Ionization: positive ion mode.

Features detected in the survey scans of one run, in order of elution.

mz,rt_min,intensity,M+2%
516.321,10.61,1.3e1,-
415.221,10.61,7.1e0,-
741.283,10.62,6.1e0,-
184.991,10.63,2.2e1,-
478.287,10.63,1.1e1,-
695.418,10.64,3.7e1,-
139.989,10.64,3.2e1,-
141.969,10.65,4.5e1,-
113.020,10.65,1.0e1,-
572.247,10.65,7.1e0,-
337.271,10.65,1.3e1,-
112.960,10.65,1.2e1,-
452.250,10.66,1.7e1,-
130.968,10.68,3.0e1,-
100.016,10.68,7.1e0,-
354.277,10.69,4.8e1,-
492.278,10.69,1.6e1,-
286.636,10.69,1.2e1,-
130.011,10.69,8.1e0,-
706.336,10.70,1.2e1,-
112.964,10.71,1.5e1,-
115.971,10.71,1.9e1,-
515.336,10.71,1.7e1,-
111.982,10.71,1.4e1,-
143.961,10.72,1.9e1,-
159.972,10.73,1.2e1,-
303.893,10.73,7.1e0,-
186.967,10.74,3.9e1,-
128.958,10.74,3.7e1,-
184.990,10.74,2.0e1,-
732.299,10.74,1.5e1,-
130.972,10.75,2.8e1,-
354.282,10.76,5.3e1,-
115.964,10.76,1.8e1,-
355.281,10.76,1.2e1,-
117.965,10.76,9.1e0,-
141.000,10.77,1.0e1,-
112.959,10.77,8.1e0,-
704.363,10.77,7.5e0,-
701.362,10.78,1.5e1,-
